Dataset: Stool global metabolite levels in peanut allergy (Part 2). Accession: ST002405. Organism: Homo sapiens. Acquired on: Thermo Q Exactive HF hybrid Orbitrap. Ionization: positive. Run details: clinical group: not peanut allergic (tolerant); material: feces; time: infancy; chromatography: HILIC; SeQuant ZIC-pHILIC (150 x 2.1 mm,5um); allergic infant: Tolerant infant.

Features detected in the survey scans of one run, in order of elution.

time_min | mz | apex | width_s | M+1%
4.64 | 288.1932 | 8.2e4 | 27 | -
4.64 | 191.0456 | 6.5e4 | 14 | -
4.67 | 243.0987 | 2.0e5 | 21 | -
4.67 | 128.9539 | 8.4e4 | 7 | -
4.67 | 144.0661 | 8.2e4 | 18 | -
4.67 | 214.0541 | 7.6e4 | 26 | -
4.67 | 202.1431 | 7.1e4 | 16 | -
4.67 | 182.0818 | 6.8e4 | 12 | -
4.69 | 188.0923 | 1.5e5 | 28 | -
4.69 | 162.0919 | 1.0e5 | 20 | -
4.69 | 128.1076 | 9.5e4 | 17 | -
4.69 | 175.1162 | 9.3e4 | 25 | -
4.69 | 214.0522 | 7.5e4 | 20 | -
4.71 | 387.1446 | 3.0e5 | 21 | -
4.71 | 513.3028 | 1.1e5 | 25 | 32
4.71 | 175.0481 | 9.1e4 | 9 | -
4.71 | 314.1824 | 8.7e4 | 26 | -
4.71 | 451.1398 | 8.6e4 | 20 | -
4.73 | 123.0558 | 2.0e5 | 14 | -
4.73 | 139.0181 | 1.7e5 | 12 | -
4.73 | 243.0966 | 1.5e5 | 28 | -
4.73 | 204.0698 | 9.5e4 | 11 | -
4.76 | 154.1320 | 1.3e5 | 8 | -
4.76 | 513.2976 | 1.1e5 | 34 | 42
4.78 | 235.1192 | 4.5e5 | 17 | 10
4.78 | 132.1025 | 1.3e5 | 7 | -
4.78 | 128.1075 | 1.0e5 | 8 | -
4.78 | 314.1792 | 8.3e4 | 29 | -
4.78 | 212.0387 | 7.2e4 | 17 | -
4.78 | 267.1353 | 6.4e4 | 14 | -
4.78 | 171.1020 | 6.3e4 | 9 | -
4.80 | 220.1085 | 4.2e5 | 32 | -
4.80 | 154.0506 | 2.8e5 | 18 | -
4.80 | 213.0985 | 2.1e5 | 24 | -
4.80 | 114.0556 | 1.6e5 | 28 | -
4.80 | 173.1003 | 8.9e4 | 17 | -
4.80 | 141.1027 | 7.3e4 | 12 | -
4.82 | 112.0874 | 2.8e5 | 9 | -
4.82 | 176.0921 | 1.5e5 | 24 | -
4.82 | 153.0317 | 1.4e5 | 5 | -
4.82 | 414.1629 | 1.2e5 | 49 | 22
4.82 | 161.1008 | 1.2e5 | 13 | -
4.82 | 175.0482 | 9.9e4 | 10 | -
4.82 | 120.0661 | 7.9e4 | 25 | -
4.82 | 204.1235 | 7.6e4 | 20 | -
4.82 | 216.1223 | 7.2e4 | 25 | -
4.82 | 202.2282 | 6.7e4 | 23 | -
4.84 | 97.0403 | 3.5e5 | 13 | -
4.84 | 154.0634 | 2.4e5 | 8 | -
4.84 | 157.0691 | 6.8e4 | 6 | -
4.86 | 128.0711 | 1.4e5 | 29 | -
4.86 | 194.0929 | 1.2e5 | 13 | -
4.89 | 235.1192 | 2.6e5 | 11 | 14
4.89 | 153.1001 | 2.6e5 | 5 | -
4.89 | 234.0761 | 1.6e5 | 45 | -
4.89 | 188.0924 | 1.1e5 | 31 | -
4.89 | 177.0664 | 1.0e5 | 22 | -
4.89 | 281.1510 | 8.1e4 | 40 | -
4.89 | 131.1183 | 6.7e4 | 12 | -
4.89 | 194.1182 | 6.6e4 | 17 | -
4.91 | 387.1414 | 4.4e5 | 53 | -
4.91 | 112.0874 | 2.3e5 | 8 | -
4.91 | 142.0868 | 1.8e5 | 38 | -
4.91 | 153.0307 | 1.7e5 | 14 | 9
4.91 | 204.1420 | 1.7e5 | 20 | -
4.91 | 155.0949 | 1.7e5 | 21 | -
4.91 | 100.0943 | 1.3e5 | 15 | -
4.91 | 419.1183 | 1.1e5 | 36 | 28
4.91 | 212.0378 | 6.3e4 | 14 | -
4.93 | 163.1333 | 2.4e5 | 69 | -
4.93 | 130.0867 | 2.0e5 | 16 | -
4.93 | 419.1138 | 1.5e5 | 36 | 20
4.93 | 414.1588 | 1.4e5 | 45 | -
4.93 | 128.9541 | 1.2e5 | 15 | -
4.93 | 120.0662 | 9.4e4 | 12 | -
4.93 | 158.0815 | 9.0e4 | 29 | -
4.93 | 279.1605 | 6.4e4 | 16 | -
4.95 | 153.0321 | 3.0e5 | 17 | 5
4.95 | 173.0814 | 1.0e5 | 10 | -
4.95 | 128.1076 | 8.4e4 | 15 | -
4.95 | 225.1201 | 7.6e4 | 12 | -
4.95 | 170.0677 | 7.5e4 | 11 | -
4.95 | 105.0429 | 7.5e4 | 16 | -
4.95 | 96.0452 | 6.5e4 | 19 | -
4.98 | 161.1004 | 1.1e5 | 24 | -
4.98 | 388.1441 | 9.0e4 | 42 | -
4.98 | 168.1234 | 8.7e4 | 21 | -
4.98 | 204.1238 | 7.0e4 | 37 | -
4.98 | 157.0693 | 6.4e4 | 20 | -
5.00 | 389.1421 | 1.2e5 | 50 | -
5.00 | 157.1340 | 6.4e4 | 17 | -
5.04 | 152.1288 | 2.1e5 | 38 | -
5.04 | 145.0976 | 8.1e4 | 17 | -
5.04 | 138.0552 | 8.0e4 | 27 | -
5.04 | 170.0678 | 7.3e4 | 8 | -
5.04 | 194.1185 | 6.3e4 | 15 | -
5.06 | 215.1395 | 4.7e5 | 31 | -
5.06 | 130.0868 | 2.7e5 | 18 | -
5.06 | 182.0308 | 1.3e5 | 24 | -
5.06 | 389.1381 | 1.3e5 | 53 | -
5.06 | 338.3399 | 1.3e5 | 80 | -
5.06 | 139.0184 | 1.2e5 | 35 | -
5.06 | 86.0970 | 1.0e5 | 32 | -
5.06 | 176.0923 | 9.6e4 | 16 | -
5.06 | 151.0969 | 9.3e4 | 19 | -
5.06 | 304.1851 | 8.5e4 | 23 | -
5.06 | 174.1241 | 8.5e4 | 14 | -
5.06 | 185.0926 | 7.0e4 | 26 | -
5.09 | 153.0327 | 2.0e5 | 10 | -
5.09 | 90.0920 | 1.6e5 | 70 | -
5.09 | 180.1600 | 9.5e4 | 39 | -
5.09 | 200.1291 | 7.9e4 | 28 | -
5.09 | 123.0476 | 7.3e4 | 16 | -
5.11 | 101.0603 | 1.6e5 | 20 | -
5.11 | 157.0976 | 1.3e5 | 26 | -
5.11 | 150.0590 | 1.0e5 | 22 | -
5.11 | 123.0481 | 6.5e4 | 13 | -
5.14 | 213.0991 | 2.4e5 | 21 | -
5.14 | 204.1428 | 2.3e5 | 40 | -
5.14 | 506.2812 | 2.3e5 | 30 | -
5.14 | 245.0646 | 1.2e5 | 35 | -
5.14 | 323.1018 | 1.1e5 | 20 | -
5.14 | 202.0540 | 1.1e5 | 11 | -
5.14 | 102.0921 | 8.4e4 | 17 | -
5.14 | 100.0946 | 7.9e4 | 17 | -
5.16 | 387.1445 | 3.7e5 | 20 | -
5.16 | 168.0773 | 3.5e5 | 17 | 8
5.16 | 74.0972 | 1.7e5 | 139 | -
5.16 | 214.0916 | 1.5e5 | 78 | -
5.16 | 225.1219 | 1.3e5 | 28 | -
5.16 | 323.0987 | 1.2e5 | 20 | -
5.16 | 245.0668 | 1.1e5 | 35 | -
5.16 | 124.0645 | 1.0e5 | 5 | -
5.16 | 270.1534 | 1.0e5 | 53 | -
5.16 | 234.1528 | 9.9e4 | 44 | -
5.16 | 182.0486 | 8.5e4 | 16 | -
5.16 | 105.0429 | 8.3e4 | 16 | -
5.16 | 281.1482 | 8.0e4 | 54 | -
5.16 | 312.1306 | 7.9e4 | 25 | -
5.16 | 152.0650 | 7.5e4 | 13 | -
5.16 | 171.1022 | 7.4e4 | 16 | -
5.18 | 299.1155 | 3.4e5 | 36 | -
5.18 | 506.2766 | 2.3e5 | 29 | 32
5.18 | 319.1469 | 2.1e5 | 20 | -
5.18 | 124.0143 | 1.5e5 | 5 | -
5.18 | 143.0815 | 1.0e5 | 6 | -
5.18 | 304.1886 | 6.4e4 | 12 | -
5.20 | 270.1560 | 1.1e5 | 30 | -
5.22 | 312.1273 | 7.0e4 | 27 | -
5.24 | 246.1711 | 1.2e5 | 36 | -
5.26 | 253.0637 | 5.0e5 | 14 | 15
5.26 | 302.1232 | 1.0e5 | 23 | -
5.26 | 210.0878 | 1.0e5 | 20 | -
5.26 | 100.1129 | 9.1e4 | 6 | -
5.26 | 210.0763 | 8.3e4 | 16 | -
5.26 | 217.0708 | 7.0e4 | 27 | -
5.28 | 124.0142 | 4.0e5 | 9 | -
5.28 | 132.1024 | 2.5e5 | 74 | -
5.28 | 246.1690 | 1.3e5 | 37 | 24
5.28 | 183.1020 | 1.1e5 | 25 | -
5.28 | 338.3434 | 1.1e5 | 63 | -
5.28 | 300.1186 | 9.9e4 | 27 | -
5.28 | 125.0714 | 9.5e4 | 6 | -
5.28 | 264.0784 | 9.1e4 | 28 | -
5.30 | 252.1093 | 3.6e5 | 22 | 13
5.30 | 507.2792 | 7.4e4 | 40 | -
5.30 | 325.0491 | 7.0e4 | 25 | -
5.32 | 143.0820 | 1.6e5 | 18 | -
5.32 | 264.0810 | 9.5e4 | 31 | -
5.32 | 124.0250 | 8.7e4 | 10 | -
5.32 | 216.1237 | 7.9e4 | 32 | -
5.32 | 235.1361 | 7.1e4 | 28 | -
5.32 | 176.0919 | 6.9e4 | 15 | -
5.32 | 254.0663 | 6.8e4 | 21 | -
5.32 | 195.0761 | 6.8e4 | 12 | -
5.34 | 299.1178 | 4.6e5 | 32 | -
5.34 | 146.0275 | 1.0e5 | 10 | -
5.34 | 231.1351 | 9.8e4 | 24 | -
5.34 | 180.1599 | 9.6e4 | 25 | -
5.34 | 203.1830 | 9.5e4 | 32 | -
5.34 | 126.0553 | 8.7e4 | 34 | -
5.34 | 180.0883 | 8.2e4 | 17 | -
5.34 | 259.0740 | 7.8e4 | 5 | -
5.36 | 234.0775 | 2.6e5 | 71 | -
5.36 | 270.0896 | 1.8e5 | 24 | -
5.36 | 304.0708 | 1.7e5 | 29 | -
5.36 | 227.1036 | 1.6e5 | 15 | -
5.36 | 204.1432 | 1.4e5 | 15 | 23
5.36 | 242.0472 | 1.3e5 | 23 | -
5.36 | 139.0507 | 1.0e5 | 24 | -
5.36 | 289.0933 | 8.4e4 | 20 | -
5.36 | 256.1171 | 7.8e4 | 21 | -
5.36 | 674.3778 | 7.1e4 | 11 | -
5.36 | 100.0942 | 7.0e4 | 24 | -
5.36 | 235.1382 | 6.4e4 | 24 | -
5.36 | 187.1083 | 6.4e4 | 9 | -
5.38 | 252.1100 | 3.5e5 | 9 | -
5.38 | 165.0663 | 3.1e5 | 20 | -
5.38 | 213.0989 | 2.4e5 | 14 | -
5.38 | 134.0815 | 1.1e5 | 21 | -
